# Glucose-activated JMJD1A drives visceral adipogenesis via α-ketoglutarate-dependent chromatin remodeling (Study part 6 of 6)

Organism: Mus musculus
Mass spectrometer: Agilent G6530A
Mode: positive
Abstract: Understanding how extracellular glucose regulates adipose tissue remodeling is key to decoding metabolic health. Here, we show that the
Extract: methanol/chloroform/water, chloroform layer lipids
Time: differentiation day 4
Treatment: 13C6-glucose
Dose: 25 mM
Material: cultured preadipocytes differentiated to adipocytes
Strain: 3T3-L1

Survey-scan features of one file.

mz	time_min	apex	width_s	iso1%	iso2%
329.268	7.28	3.9e3	5	23	-
372.291	7.28	2.0e3	7	39	-
285.222	7.28	1.7e3	3	27	-
369.351	7.30	1.3e3	5	36	-
377.228	7.33	1.4e3	5	22	-
331.283	7.36	1.1e4	4	17	6
334.294	7.36	4.7e3	4	24	-
313.272	7.36	4.6e3	5	20	-
374.307	7.36	2.6e3	5	24	-
282.279	7.36	2.5e3	5	-	-
316.283	7.36	1.8e3	5	28	15
348.310	7.36	1.5e3	5	26	14
332.287	7.37	2.3e3	5	31	-
424.262	7.37	2.0e3	7	36	-
171.149	7.40	2.6e3	176	-	-
466.329	7.50	4.5e3	5	28	13
357.299	7.50	2.5e3	9	26	-
360.309	7.50	1.3e3	9	-	-
394.347	7.53	6.4e3	300	-	-
408.367	7.54	3.6e3	5	22	-
391.340	7.55	1.1e4	5	21	5
226.180	7.63	1.7e3	3	18	-
228.194	7.63	1.3e3	5	13	-
417.355	7.66	2.7e3	5	26	-
434.383	7.66	1.8e3	5	-	-
416.336	7.68	1.3e3	4	-	-
270.279	7.69	6.3e3	5	14	-
381.299	7.69	3.0e3	5	-	-
395.349	7.71	2.0e3	259	-	-
317.304	7.79	7.0e3	4	20	-
334.330	7.79	1.3e3	5	33	-
270.316	7.80	8.7e3	9	19	2
228.194	7.81	1.4e3	5	-	-
284.295	7.85	9.4e3	4	16	3
343.319	7.91	1.8e3	6	25	-
367.335	7.95	1.1e4	5	27	7
385.346	7.95	6.4e3	5	27	5
310.309	7.97	1.4e3	23	29	-
359.315	7.99	1.7e3	4	31	7
401.342	8.04	1.8e4	5	23	4
256.263	8.08	4.9e3	4	18	-
312.325	8.08	2.2e3	6	23	-
547.470	8.12	2.0e4	5	30	7
550.481	8.12	4.4e3	6	39	16
383.315	8.13	5.6e3	4	21	-
336.325	8.13	1.7e3	5	27	-
419.370	8.14	3.6e3	4	33	-
436.397	8.14	1.6e3	4	26	-
422.326	8.22	3.1e3	5	27	-
391.288	8.23	1.8e6	5	22	2
149.025	8.23	3.2e5	4	5	1
113.132	8.23	6.2e4	5	7	-
279.159	8.23	5.4e4	4	13	2
167.034	8.23	2.7e4	5	6	1
261.149	8.23	1.9e4	4	16	2
436.342	8.23	1.4e4	5	22	4
435.322	8.23	6.9e3	5	-	-
1153.714	8.25	2.8e3	5	56	20
700.573	8.25	2.8e3	5	41	-
450.356	8.25	1.4e3	6	-	-
298.311	8.29	1.5e4	5	17	-
561.487	8.29	5.2e3	6	39	10
371.314	8.29	4.9e3	4	24	-
573.485	8.29	1.5e3	13	43	-
564.496	8.29	1.4e3	6	40	21
597.485	8.32	7.7e3	5	37	-
748.543	8.36	1.8e3	7	40	-
549.489	8.38	2.8e4	5	28	6
552.496	8.38	3.1e3	5	45	30
311.257	8.38	1.8e3	8	18	-
345.334	8.38	1.7e3	4	25	-
623.502	8.39	4.3e3	10	42	-
312.325	8.39	2.8e3	7	23	-
734.494	8.42	1.7e4	6	32	8
218.101	8.42	1.6e3	5	-	-
673.527	8.43	2.5e3	7	40	-
385.345	8.46	1.6e3	4	-	-
575.503	8.47	6.2e4	7	28	6
578.513	8.47	1.1e4	7	33	13
676.490	8.48	7.0e3	5	37	17
675.674	8.49	5.6e3	3	45	9
338.343	8.51	1.2e5	4	16	-
599.502	8.53	3.3e4	5	34	-
859.531	8.53	3.2e3	5	47	16
760.512	8.54	6.4e3	8	39	-
563.502	8.57	2.2e3	10	39	-
691.535	8.57	1.7e3	6	41	-
649.517	8.57	1.5e3	7	44	-
566.454	8.57	1.4e3	5	31	-
411.347	8.58	1.7e3	4	31	23
705.514	8.59	5.8e3	5	49	21
625.520	8.60	4.6e4	7	33	-
702.505	8.60	3.5e4	5	29	9
885.546	8.60	5.1e3	8	45	-
748.511	8.62	4.3e3	9	41	-
340.357	8.64	4.1e3	5	24	-
589.517	8.66	3.4e3	9	37	11
687.542	8.66	2.1e3	7	46	15
651.533	8.67	1.5e3	7	47	-
284.295	8.69	1.2e4	5	18	3
339.288	8.69	5.2e3	9	25	-
717.552	8.70	3.5e4	6	31	6
690.505	8.70	9.3e3	5	43	12
613.518	8.73	3.1e3	7	47	15
419.315	8.74	2.0e3	14	32	-
750.562	8.77	2.7e3	5	43	-
580.527	8.77	1.9e3	11	47	28
675.547	8.78	9.4e4	5	27	4
601.519	8.78	6.7e3	6	40	-
366.372	8.80	3.6e3	6	26	7
678.508	8.83	7.4e4	5	25	6
716.523	8.83	6.9e4	5	32	8
762.532	8.83	4.9e4	9	31	6
719.536	8.83	5.8e3	5	54	25
705.550	8.83	2.7e3	6	41	-
728.525	8.84	1.9e4	6	35	-
679.509	8.84	1.7e4	7	27	10
752.525	8.84	3.7e3	5	40	16
731.531	8.84	1.4e3	6	-	-
608.464	8.85	2.9e3	5	34	-
748.544	8.86	1.9e3	6	60	-
577.521	8.87	4.6e4	10	30	5
603.533	8.87	4.4e4	5	30	6
606.545	8.87	3.2e3	6	32	13
776.544	8.87	2.2e3	22	43	-
701.563	8.90	3.3e5	5	32	4
778.541	8.96	1.7e4	6	36	9
836.543	8.96	7.3e3	9	38	-
710.541	8.96	6.4e3	6	66	55
1408.032	8.96	2.2e3	5	74	41
715.557	8.96	1.4e3	7	-	-
704.530	8.97	1.1e6	7	39	8
627.539	8.97	4.3e4	6	34	-
887.560	8.97	3.8e3	7	49	17
788.545	9.00	5.4e3	11	39	12
812.542	9.01	3.2e3	9	52	-
689.558	9.04	5.2e4	5	30	5
653.547	9.04	1.5e3	5	50	11
1434.046	9.06	2.3e3	4	89	29
719.572	9.09	2.5e4	8	32	7
731.916	9.09	1.6e3	5	-	-
730.542	9.10	3.1e6	8	46	12
1460.071	9.10	1.9e5	5	86	30
692.522	9.10	2.1e4	6	31	9
736.557	9.10	1.8e4	6	64	52
741.572	9.10	3.4e3	7	-	-
742.564	9.10	2.3e3	7	72	-
1422.047	9.10	1.4e3	6	89	47
662.473	9.10	1.4e3	7	40	16
754.538	9.17	6.6e3	6	39	-
838.556	9.18	5.2e3	12	41	-
429.371	9.19	3.3e3	5	26	7
814.558	9.19	2.0e3	13	47	-
715.572	9.21	1.3e3	7	-	-
1418.016	9.22	2.2e3	5	79	40
804.554	9.23	2.2e4	6	36	-
1448.061	9.23	5.1e3	5	81	34
368.350	9.23	2.6e3	5	24	-
688.495	9.26	2.0e5	5	27	5
1406.018	9.26	5.5e3	4	85	36
1375.969	9.26	2.9e3	5	70	39
718.543	9.27	1.1e6	7	40	8
1436.065	9.27	8.2e3	5	90	35
724.559	9.27	6.1e3	5	65	52
727.567	9.28	2.4e3	5	55	48
605.548	9.30	6.1e3	6	36	10
629.550	9.31	8.1e3	5	41	10
756.555	9.32	7.2e4	7	33	7
531.407	9.32	4.1e3	5	26	8
427.377	9.33	4.2e4	5	19	3
444.403	9.33	2.5e3	5	-	-
1421.099	9.33	2.3e3	5	-	-
185.116	9.33	2.0e3	6	15	-
791.561	9.35	1.1e4	13	-	-
167.034	9.36	3.5e3	9	-	-
279.158	9.36	2.6e3	13	17	-
703.580	9.37	1.6e6	7	43	7
1406.136	9.37	7.2e3	5	82	26
1409.105	9.40	4.5e3	5	81	29
1447.116	9.40	2.5e3	5	98	44
762.505	9.41	1.2e4	6	37	10
804.571	9.41	1.6e3	11	-	-
744.559	9.42	3.4e5	7	34	6
1450.086	9.42	3.1e3	5	81	39
711.551	9.42	1.8e3	9	-	-
750.569	9.42	1.6e3	7	72	-
840.575	9.42	1.6e3	12	53	16
706.541	9.43	5.9e5	7	34	6
806.566	9.43	5.6e3	15	-	-
676.490	9.43	3.6e3	6	35	-
1412.071	9.43	2.5e3	5	76	37
792.561	9.44	3.6e3	13	35	-
712.557	9.44	2.2e3	7	57	-
127.148	9.46	6.1e3	12	13	-
780.557	9.47	6.9e4	6	36	-
790.559	9.47	3.2e4	13	-	-
425.362	9.48	1.8e5	9	18	-
127.077	9.48	1.3e3	10	-	-
281.211	9.49	1.5e4	9	17	3
470.418	9.49	2.2e3	8	32	-
